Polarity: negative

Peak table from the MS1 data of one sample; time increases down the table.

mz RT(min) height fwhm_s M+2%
100.937 19.20 3.0e0 5 -
115.925 19.20 4.1e0 4 -
263.866 19.21 1.6e1 5 -
251.849 19.22 3.0e0 5 -
138.906 19.22 2.0e0 4 -
159.898 19.23 9.1e0 7 -
115.919 19.24 3.0e0 4 -
103.921 19.25 1.7e1 5 -
229.018 19.25 5.7e0 4 -
148.899 19.25 5.1e0 6 -
615.671 19.25 3.0e0 5 -
188.937 19.25 3.0e0 5 -
160.894 19.26 8.1e0 6 -
162.899 19.27 1.7e1 3 -
183.014 19.27 1.4e1 4 -
104.923 19.27 3.0e0 4 -
541.706 19.27 3.0e0 5 -
151.929 19.28 3.0e0 3 -
300.890 19.28 3.0e0 4 -
173.872 19.29 1.7e1 11 -
156.900 19.29 1.3e1 9 -
174.879 19.29 9.1e0 4 -
658.675 19.30 3.0e0 4 -
570.711 19.30 3.0e0 6 -
217.862 19.31 1.4e1 5 -
101.944 19.31 4.1e0 10 -
118.942 19.31 3.0e0 4 -
160.899 19.31 9.1e0 4 -
186.879 19.31 4.1e0 7 -
172.875 19.31 3.0e0 8 -
178.982 19.32 1.3e1 6 -
210.954 19.32 7.1e0 6 -
344.835 19.34 3.0e0 5 -
136.911 19.36 4.1e0 4 -
116.930 19.36 1.7e1 16 -
218.872 19.37 1.2e1 3 -
100.934 19.38 9.1e0 5 -
336.804 19.38 3.0e0 6 -
128.931 19.39 4.1e0 2 -
429.806 19.39 4.1e0 6 -
479.783 19.39 3.0e0 4 -
118.995 19.40 9.1e0 5 -
174.885 19.42 2.0e1 2 -
190.928 19.42 1.7e1 5 -
162.898 19.43 1.6e1 4 -
158.899 19.44 8.1e0 5 -
183.019 19.46 2.0e1 8 -
217.868 19.47 1.0e1 4 -
